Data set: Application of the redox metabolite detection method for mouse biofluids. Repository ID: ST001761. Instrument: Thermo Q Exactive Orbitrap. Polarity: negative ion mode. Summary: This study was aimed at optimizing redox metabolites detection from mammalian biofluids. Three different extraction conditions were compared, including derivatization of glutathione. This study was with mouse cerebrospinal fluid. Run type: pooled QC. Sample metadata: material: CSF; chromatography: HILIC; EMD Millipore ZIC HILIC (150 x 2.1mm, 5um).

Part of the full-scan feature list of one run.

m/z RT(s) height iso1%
135.971 49 1.0e6 -
91.022 58 8.6e5 -
135.971 68 1.0e6 -
91.022 77 8.5e5 -
91.022 86 8.8e5 -
298.943 112 8.0e6 4
422.997 115 1.4e7 18
379.007 115 1.2e7 17
153.997 115 3.3e6 6
226.018 115 3.0e6 9
333.014 115 2.2e6 17
350.976 115 2.1e6 14
242.013 115 1.4e6 9
374.245 115 1.3e6 21
306.985 115 9.8e5 14
832.988 115 7.1e5 37
847.006 115 5.2e5 39
347.035 115 5.2e5 13
408.981 116 7.4e6 17
364.991 116 7.1e6 15
318.998 116 1.9e6 13
212.002 116 1.6e6 10
227.997 118 7.1e5 9
91.022 118 8.7e5 3
547.963 119 6.2e5 25
171.139 128 4.3e6 11
165.041 128 9.0e5 5
91.022 136 8.8e5 -
129.092 136 4.4e5 10
91.022 140 8.5e5 -
215.020 140 5.3e5 9
155.986 146 6.2e6 7
192.013 146 2.1e6 8
515.981 146 2.0e6 23
115.076 146 1.4e6 6
503.981 146 1.2e6 22
199.976 146 1.0e6 8
236.002 146 1.0e6 8
125.988 146 8.4e5 -
381.001 146 6.4e5 17
279.992 146 5.8e5 11
206.004 146 5.8e5 -
161.036 146 5.1e5 -
129.056 146 4.8e5 -
147.020 146 4.7e5 -
135.056 148 8.2e6 8
121.041 148 7.2e5 -
237.052 148 4.8e5 11
165.067 148 4.7e5 11
381.981 156 4.8e6 15
182.987 156 1.4e6 6
185.009 160 8.3e5 9
138.020 162 6.3e5 -
91.022 166 1.1e6 -
170.001 169 1.1e6 8
147.020 169 6.7e5 -
468.953 169 4.5e5 -
397.947 174 5.3e5 16
157.014 181 1.5e7 7
446.971 181 3.3e6 18
138.020 181 6.3e5 -
223.985 183 4.5e5 -
121.030 184 5.9e5 -
135.971 186 5.7e5 -
94.981 187 2.9e6 -
290.979 187 6.4e5 15
381.970 188 3.4e6 15
178.992 189 2.0e7 7
148.994 189 1.1e7 8
222.982 189 5.3e6 -
120.999 189 3.9e6 6
122.991 190 5.8e5 -
215.020 193 4.5e5 11
458.909 195 5.4e6 17
365.975 196 8.3e6 14
410.960 196 4.7e6 14
274.984 196 2.0e6 12
319.970 196 1.2e6 13
150.986 196 5.4e5 6
167.989 196 4.3e5 -
187.025 198 2.3e6 8
154.985 198 6.5e5 7
124.994 199 1.8e6 -
107.991 199 1.7e6 -
110.991 201 3.9e6 -
161.989 201 4.5e5 -
170.010 204 2.3e6 -
138.986 204 1.3e6 -
82.996 204 5.1e5 -
183.066 204 5.1e5 -
448.919 205 4.7e5 18
135.971 207 8.3e5 -
426.937 208 9.6e7 16
292.964 208 4.2e6 13
338.958 208 2.3e6 14
382.948 208 8.3e5 -
91.022 208 8.2e5 -
123.009 208 7.3e5 -
185.960 208 4.9e5 -
430.928 208 4.8e5 18
228.951 210 7.6e6 7
142.963 210 1.0e6 -
291.957 210 6.2e5 -
128.964 210 6.1e5 -
184.961 211 3.6e7 6
154.963 211 1.3e7 -
156.959 211 1.4e6 -
136.004 211 8.2e5 -
117.019 211 4.8e5 -
126.968 212 5.3e6 -
289.954 212 1.1e6 -
822.914 214 1.3e6 29
155.966 214 9.1e5 -
170.958 214 5.6e5 -
89.024 215 6.5e5 -
135.986 217 1.5e6 -
110.991 218 1.2e7 -
416.947 218 8.5e5 -
257.869 218 5.6e5 -
394.923 218 4.8e5 -
394.753 218 4.4e5 -
157.123 220 6.8e5 -
159.985 220 4.5e5 -
185.009 221 3.2e6 -
109.983 221 6.7e5 -
122.991 223 1.8e7 -
153.992 223 4.4e6 -
138.968 223 5.7e5 -
87.996 223 4.6e5 -
153.988 224 6.6e5 -
395.007 224 5.4e5 -
306.967 224 5.2e5 -
394.758 224 4.7e5 -
147.015 224 4.3e5 -
120.999 226 1.9e6 -
257.872 226 1.3e6 -
257.940 226 4.9e5 -
258.998 227 1.2e6 -
353.974 227 8.0e5 -
139.985 229 1.6e6 -
197.481 229 1.2e6 -
215.987 229 1.1e6 -
109.983 229 7.8e5 -
395.176 229 5.1e5 -
235.977 229 5.0e5 -
91.773 229 4.3e5 -
395.000 230 1.9e6 -
258.998 230 1.3e6 -
229.016 230 1.3e6 -
129.019 230 1.2e6 -
227.202 230 7.4e5 -
258.020 230 6.2e5 -
87.996 230 5.3e5 -
306.967 231 4.4e5 -
228.979 232 2.7e6 -
138.991 232 1.4e6 -
257.951 232 1.1e6 -
233.985 232 6.8e5 -
395.015 232 6.4e5 -
153.993 233 8.0e6 13
122.991 234 3.5e7 -
138.020 234 1.0e7 -
262.983 234 2.6e6 -
258.091 234 1.5e6 -
229.998 234 1.3e6 -
258.011 234 1.2e6 -
307.004 234 1.1e6 -
177.002 234 7.6e5 -
170.991 234 7.6e5 -
253.218 234 4.8e5 -
398.955 236 2.3e6 -
184.023 236 1.9e6 -
123.986 236 1.7e6 -
277.995 236 1.6e6 -
98.743 236 1.5e6 -
258.017 236 1.4e6 -
325.184 236 7.2e5 -
394.876 236 4.7e5 -
306.985 237 1.8e8 12
153.997 237 1.1e8 -
790.942 237 8.9e7 37
232.973 237 1.6e7 -
140.982 237 1.4e7 -
260.992 237 1.2e7 -
233.981 237 7.4e6 -
245.982 237 5.1e6 -
257.959 237 3.7e6 -
229.959 237 3.5e6 -
87.885 237 2.9e6 -
168.984 237 2.7e6 -
201.021 237 2.5e6 -
106.996 237 2.2e6 -
112.987 237 2.1e6 -
87.883 237 2.0e6 -
398.967 237 2.0e6 -
257.935 237 1.7e6 -
258.025 237 1.3e6 -
394.923 237 1.1e6 -
352.981 237 1.0e6 -
87.995 237 8.9e5 -
201.996 237 8.3e5 -
394.753 237 6.7e5 -
261.980 239 1.8e7 -
154.985 239 8.0e6 -
170.995 239 5.9e6 -
261.973 239 4.0e6 -
305.970 239 3.6e6 -
214.987 239 2.9e6 -
123.994 239 2.7e6 -
139.985 239 2.7e6 -
134.007 239 2.2e6 -
123.999 239 1.6e6 -
353.975 239 1.2e6 -
305.978 239 1.2e6 -
246.970 239 7.6e5 -
261.519 240 1.2e6 -
257.981 240 2.5e9 14
229.986 240 2.6e8 13
275.979 240 5.1e7 9
273.976 240 5.0e7 13
303.974 240 3.8e7 -
110.991 240 3.8e7 8
260.987 240 2.1e7 6
227.005 240 1.6e7 -
242.982 240 1.4e7 11
205.986 240 1.2e7 -
230.981 240 7.0e6 -
199.983 240 4.7e6 -
171.015 240 4.6e6 -
171.988 240 4.4e6 -
175.010 240 4.0e6 -
232.993 240 3.0e6 -
124.987 240 2.6e6 -
226.009 240 2.0e6 -
168.045 240 2.0e6 -
301.011 240 2.0e6 -
241.974 240 2.0e6 -
153.988 240 1.6e6 -
159.985 240 1.6e6 -
259.963 240 1.4e6 -
78.905 240 8.9e5 -
138.986 242 3.1e8 -
152.989 242 1.8e8 -
196.979 242 2.2e7 -
199.010 242 1.3e7 12
213.992 242 1.3e7 14
203.995 242 6.1e6 -
216.979 242 5.0e6 -
135.986 242 4.5e6 -
394.944 242 4.1e6 -
201.002 242 3.1e6 -
174.002 242 2.3e6 -
198.002 242 2.2e6 -
212.018 242 2.0e6 -
164.989 242 1.9e6 -
94.996 242 1.4e6 -
188.984 242 1.4e6 -
176.984 242 1.4e6 -
259.984 243 2.1e8 -
200.018 243 2.1e7 -
257.970 243 1.2e7 -
228.013 243 1.1e7 -
172.023 243 8.2e6 11
244.973 243 6.3e6 -
204.979 243 5.7e6 -
277.975 243 4.6e6 -
193.008 243 4.1e6 -
202.987 243 2.3e6 -
258.093 243 1.9e6 -
257.935 243 1.9e6 -
212.984 243 1.7e6 -
141.985 243 1.4e6 -
189.992 243 1.3e6 -
321.985 243 1.2e6 -
235.977 243 1.0e6 -
197.987 245 8.4e7 10
350.975 245 6.1e7 14
107.991 245 1.0e7 -
153.993 245 9.7e6 9
258.000 245 6.9e6 -
217.987 245 4.5e6 -
162.002 245 3.3e6 -
228.979 245 2.9e6 -
225.997 245 2.4e6 -
794.939 245 2.1e6 -
257.955 245 1.9e6 -
207.982 245 1.4e6 -
215.987 245 1.3e6 -
153.988 245 1.3e6 -
261.996 246 1.7e6 -
234.969 246 1.7e6 -
394.965 246 9.7e8 16
169.992 246 9.2e7 -
122.991 246 4.1e7 -
231.990 246 2.2e7 -
155.000 246 7.4e6 -
124.994 246 6.7e6 -
304.978 246 5.8e6 -
201.992 246 3.1e6 -
308.990 246 2.3e6 -
229.975 246 1.8e6 -
185.969 246 1.8e6 -
189.979 246 1.6e6 -
262.989 246 1.5e6 -
257.943 246 1.4e6 -
139.023 246 1.2e6 -
260.969 246 1.1e6 -
259.966 246 1.0e6 -
234.985 246 1.0e6 -
87.996 246 8.8e5 -
245.976 246 5.8e5 -
261.511 247 9.5e5 -
139.989 248 2.1e7 7
140.982 248 1.4e7 -
151.981 248 3.7e6 -
177.979 248 3.0e6 -
256.974 248 2.6e6 -
197.480 248 2.2e6 -
173.007 248 1.9e6 -
228.996 248 1.6e6 -
205.974 248 1.6e6 -
233.977 248 1.5e6 -
206.990 248 1.1e6 -
286.971 248 1.1e6 -
170.991 248 8.4e5 -
257.967 249 1.6e7 -
215.995 249 4.8e6 -
276.988 249 3.5e6 -
258.029 249 2.1e6 -
138.980 249 2.1e6 -
246.969 249 1.2e6 -
277.984 249 7.1e5 -
75.009 251 1.4e6 -
159.985 252 1.7e6 -
381.982 252 9.5e5 -
197.977 254 9.6e5 -
394.923 254 7.9e5 -
184.961 254 7.7e5 -
290.991 254 4.3e5 -
229.998 255 8.2e5 -
176.984 255 6.7e5 -
103.004 255 5.0e5 -
416.947 256 9.6e5 -
283.264 256 5.3e5 -
812.923 258 1.6e6 25
395.007 258 5.9e5 -
395.995 258 4.8e5 -
531.943 258 4.5e5 -
87.009 259 7.0e5 -
382.965 262 7.7e5 -
218.103 262 4.8e5 -
117.019 262 4.6e5 -
325.184 264 6.0e5 -
253.217 264 5.2e5 -
259.018 264 4.8e5 -
350.009 268 5.6e5 12
91.022 271 9.8e5 -
129.019 273 1.0e6 -
199.170 273 5.2e5 21
94.981 280 3.3e6 -
227.202 280 6.3e5 -
758.970 282 2.1e6 -
269.039 282 7.5e5 -
273.006 282 5.5e5 -
155.993 282 5.1e5 -
228.012 284 9.2e6 12
272.002 284 4.0e6 -
198.014 284 2.4e6 -
129.019 286 1.4e6 -
275.013 289 8.6e6 14
362.993 289 8.5e6 13
426.937 289 1.5e6 -
245.015 289 1.0e6 -
311.169 289 4.8e5 -
135.971 290 9.0e5 -
759.973 290 6.5e5 -
91.022 295 9.1e5 -
174.099 299 6.9e5 -
89.024 301 4.9e6 -
94.981 302 3.2e6 -
89.024 305 1.5e7 -
129.019 305 1.5e6 -
135.971 308 1.0e6 -
265.148 308 4.3e5 -
129.019 310 1.6e6 -
91.022 313 9.2e5 -
90.028 319 6.8e5 -
89.024 323 2.1e7 -
90.028 328 5.8e5 -
89.024 331 1.9e7 -
129.019 331 1.8e6 -
187.042 335 1.5e6 -
200.020 335 6.9e5 -
129.019 338 2.1e6 -
137.105 338 5.1e5 -
89.024 340 1.7e7 -
89.024 349 1.0e7 -
394.966 350 9.4e7 16
426.937 350 1.5e6 -
307.989 350 9.4e5 -
